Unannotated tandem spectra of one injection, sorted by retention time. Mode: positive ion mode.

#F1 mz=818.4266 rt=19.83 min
283.1689=60;284.1726=11;339.2315=100;340.2351=24;341.2386=2

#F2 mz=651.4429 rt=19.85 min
283.1693=100;284.1725=18;339.2318=99;340.2360=21

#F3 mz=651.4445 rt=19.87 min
175.1120=3;283.1693=100;284.1732=18;339.2317=95;340.2349=20;341.2395=2

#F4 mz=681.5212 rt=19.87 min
119.0853=30;148.0847=3;681.5216=100

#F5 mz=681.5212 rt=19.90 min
119.0856=34;120.0883=4;148.0859=4;215.1403=4;681.5198=100

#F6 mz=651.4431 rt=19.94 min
175.1101=3;283.1688=100;284.1724=18;339.2315=97;340.2348=23

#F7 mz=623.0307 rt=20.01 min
331.9526=23;393.9703=36;413.9769=26;415.9715=19;455.9885=27;475.9938=24;477.9885=43;540.0060=70;558.0167=27;623.0313=100

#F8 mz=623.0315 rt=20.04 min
331.9534=23;393.9705=37;413.9762=21;415.9730=19;455.9852=21;475.9955=24;477.9885=33;540.0067=74;558.0153=29;623.0292=100

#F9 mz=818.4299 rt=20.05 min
167.9929=3;283.1689=53;284.1722=11;307.2270=7;339.2316=100;340.2353=20;341.2381=2

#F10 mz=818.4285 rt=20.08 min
119.0855=4;167.9930=3;283.1691=57;284.1730=10;307.2275=16;308.2296=3;339.2322=100;340.2348=21;341.2373=2

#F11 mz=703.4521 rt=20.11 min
119.0852=4;703.4523=100

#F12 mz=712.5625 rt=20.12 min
109.0501=5;164.0682=6;247.1543=12;712.5623=100

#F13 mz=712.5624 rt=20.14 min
109.0488=4;164.0673=6;247.1541=13;712.5613=100

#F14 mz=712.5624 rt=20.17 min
109.0499=5;164.0676=8;247.1541=14;248.1587=2;315.2178=3;712.5624=100

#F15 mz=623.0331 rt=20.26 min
331.9532=33;351.9592=21;393.9711=39;413.9808=29;455.9869=36;475.9954=23;477.9899=41;540.0071=82;558.0197=31;623.0318=100

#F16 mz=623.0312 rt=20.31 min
331.9539=19;393.9716=35;413.9778=21;415.9726=18;455.9867=31;475.9948=27;477.9906=39;540.0063=74;558.0178=30;623.0322=100

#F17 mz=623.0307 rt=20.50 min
331.9533=29;393.9713=51;413.9768=29;415.9722=23;455.9883=31;475.9936=32;477.9898=58;540.0065=90;558.0168=31;623.0314=100

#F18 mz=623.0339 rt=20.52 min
289.9429=19;331.9548=24;393.9702=33;413.9778=24;455.9869=29;475.9928=27;477.9903=33;540.0068=80;558.0170=26;623.0320=100

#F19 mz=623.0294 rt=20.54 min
331.9545=27;393.9716=39;413.9762=22;415.9727=21;455.9890=32;475.9949=29;477.9901=38;540.0068=80;558.0177=22;623.0316=100

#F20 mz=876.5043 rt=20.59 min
121.1013=7;167.9938=13;177.1275=67;178.1310=7;227.1067=8;283.1696=100;284.1729=16;339.2321=32;340.2361=6;876.5060=68

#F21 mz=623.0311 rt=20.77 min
331.9543=26;393.9698=40;413.9771=25;415.9731=19;455.9852=21;475.9932=30;477.9881=45;540.0040=72;558.0143=27;623.0314=100

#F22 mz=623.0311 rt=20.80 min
331.9558=27;393.9717=32;413.9779=26;415.9714=24;455.9877=27;475.9948=32;477.9902=37;540.0079=78;558.0155=23;623.0320=100

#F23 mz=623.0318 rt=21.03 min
331.9553=19;393.9714=37;413.9785=18;415.9746=18;455.9885=24;475.9943=34;477.9908=41;540.0076=74;558.0161=25;623.0316=100

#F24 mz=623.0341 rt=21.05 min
289.9442=18;331.9542=22;393.9726=43;413.9781=22;455.9885=21;475.9959=28;477.9906=39;540.0067=72;558.0174=25;623.0331=100

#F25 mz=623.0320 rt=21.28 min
331.9540=30;393.9716=43;413.9781=25;415.9736=26;455.9880=25;475.9959=28;477.9904=42;540.0082=71;558.0187=30;623.0323=100

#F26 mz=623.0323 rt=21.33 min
331.9550=24;351.9604=22;393.9692=42;413.9760=32;455.9876=27;475.9926=27;477.9890=33;540.0070=78;558.0184=27;623.0312=100

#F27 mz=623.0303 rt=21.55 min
331.9529=38;393.9728=51;413.9757=28;415.9740=28;455.9860=37;475.9920=33;477.9904=44;540.0078=93;558.0180=33;623.0320=100

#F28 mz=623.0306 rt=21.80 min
331.9539=18;351.9592=16;393.9702=38;413.9775=15;455.9872=20;475.9940=22;477.9891=27;540.0056=63;558.0161=20;623.0309=100

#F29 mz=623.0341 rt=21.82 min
289.9429=25;331.9542=44;351.9604=27;393.9708=54;413.9758=33;455.9886=42;475.9938=45;477.9878=50;540.0071=88;623.0307=100

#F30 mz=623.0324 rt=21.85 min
331.9533=22;393.9683=39;413.9766=25;415.9733=17;455.9860=24;475.9919=24;477.9901=32;540.0052=65;558.0158=29;623.0317=100

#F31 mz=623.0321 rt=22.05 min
331.9540=21;393.9691=35;413.9731=25;415.9706=19;455.9887=32;475.9939=38;477.9905=34;540.0070=88;558.0151=28;623.0315=100

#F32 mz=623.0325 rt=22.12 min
289.9433=18;331.9540=23;393.9716=39;413.9777=20;455.9879=28;475.9955=30;477.9918=43;540.0073=82;558.0186=32;623.0320=100

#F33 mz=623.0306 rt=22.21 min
331.9561=24;351.9605=23;393.9716=35;413.9762=21;455.9866=27;475.9957=25;477.9916=39;540.0073=70;558.0192=24;623.0337=100

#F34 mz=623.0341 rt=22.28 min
331.9543=31;393.9691=37;413.9781=22;415.9724=23;455.9858=26;475.9934=32;477.9880=45;540.0065=82;558.0157=33;623.0327=100

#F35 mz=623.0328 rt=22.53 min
331.9540=17;393.9705=38;413.9757=16;415.9714=18;455.9867=31;475.9939=29;477.9891=31;540.0063=70;558.0167=27;623.0311=100

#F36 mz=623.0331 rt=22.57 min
331.9538=31;393.9707=45;413.9779=26;415.9725=24;455.9882=29;475.9943=28;477.9904=53;540.0057=95;558.0156=26;623.0318=100

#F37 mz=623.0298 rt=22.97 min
331.9545=27;393.9711=41;413.9784=24;415.9729=19;455.9887=30;475.9941=30;477.9893=40;540.0074=75;558.0159=25;623.0320=100

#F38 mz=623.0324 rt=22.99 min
331.9527=27;393.9703=32;413.9787=23;415.9735=22;455.9868=27;475.9933=32;477.9890=43;540.0068=72;558.0175=28;623.0321=100

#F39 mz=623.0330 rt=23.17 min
331.9543=27;393.9702=43;413.9769=27;415.9724=21;455.9878=27;475.9934=33;477.9902=44;540.0062=73;558.0179=31;623.0313=100

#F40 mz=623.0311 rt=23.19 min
289.9425=21;331.9543=29;393.9709=43;413.9775=21;455.9871=29;475.9938=27;477.9882=35;540.0065=76;558.0173=21;623.0309=100

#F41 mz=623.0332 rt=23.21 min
331.9533=27;393.9711=36;413.9761=22;415.9724=22;455.9873=25;475.9940=28;477.9890=44;540.0057=74;558.0175=29;623.0308=100

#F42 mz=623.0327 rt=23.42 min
331.9536=21;393.9706=34;413.9768=22;415.9738=18;455.9868=24;475.9931=23;477.9897=34;540.0067=71;558.0168=25;623.0314=100

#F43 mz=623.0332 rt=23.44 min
331.9533=24;351.9603=21;393.9702=43;413.9778=23;455.9870=27;475.9934=25;477.9901=47;540.0071=83;558.0176=28;623.0320=100

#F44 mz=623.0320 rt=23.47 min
331.9542=25;351.9599=18;393.9703=41;413.9776=26;455.9879=28;475.9943=31;477.9900=39;540.0065=71;558.0200=28;623.0320=100

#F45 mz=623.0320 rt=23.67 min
331.9533=30;351.9612=23;393.9719=40;413.9756=29;455.9884=26;475.9934=32;477.9896=45;540.0059=85;558.0169=29;623.0320=100

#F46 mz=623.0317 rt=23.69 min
331.9543=23;393.9707=35;413.9772=22;415.9740=20;455.9872=23;475.9924=25;477.9904=38;540.0068=80;558.0169=22;623.0312=100

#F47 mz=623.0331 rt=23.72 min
331.9543=22;393.9712=37;413.9773=24;415.9724=23;455.9872=24;475.9946=28;477.9899=33;540.0062=71;558.0153=24;623.0321=100

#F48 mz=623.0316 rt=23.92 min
331.9546=32;393.9706=47;413.9759=27;415.9720=25;455.9866=30;475.9934=32;477.9893=40;540.0062=74;558.0183=30;623.0314=100

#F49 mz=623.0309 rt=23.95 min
331.9543=26;393.9704=41;413.9766=23;415.9730=25;455.9876=34;475.9943=36;477.9890=39;540.0070=77;558.0192=32;623.0309=100

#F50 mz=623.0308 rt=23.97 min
331.9536=26;393.9702=44;413.9778=27;415.9712=21;455.9879=28;475.9941=31;477.9910=41;540.0068=80;558.0177=27;623.0317=100

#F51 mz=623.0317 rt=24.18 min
289.9432=23;331.9544=30;393.9709=44;413.9765=30;455.9871=29;475.9948=41;477.9907=45;540.0060=92;558.0166=30;623.0313=100

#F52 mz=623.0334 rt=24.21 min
331.9525=24;351.9607=20;393.9723=38;413.9799=20;455.9882=20;475.9940=28;477.9883=25;540.0085=60;558.0176=24;623.0317=100

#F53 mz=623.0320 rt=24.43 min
331.9535=26;351.9589=20;393.9714=40;413.9769=29;455.9875=29;475.9951=29;477.9894=38;540.0060=69;558.0176=23;623.0316=100

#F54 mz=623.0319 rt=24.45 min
331.9543=30;351.9603=30;393.9704=62;413.9763=31;455.9874=29;475.9933=32;477.9896=60;540.0070=94;558.0156=37;623.0322=100

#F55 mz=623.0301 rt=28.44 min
331.9542=43;351.9607=32;393.9709=59;413.9763=29;415.9742=30;475.9939=42;477.9921=54;540.0058=85;558.0166=35;623.0319=100

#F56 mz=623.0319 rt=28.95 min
331.9540=28;351.9603=25;393.9718=33;413.9783=24;455.9859=24;475.9930=36;477.9901=43;540.0065=73;558.0156=35;623.0316=100

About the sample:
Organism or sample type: Burkholderia cenocepacia
MS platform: impact II
Run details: strain: J2315; method: positive mode, impact II; extract: C18 SPE; medium: M9 minimal medium
Title: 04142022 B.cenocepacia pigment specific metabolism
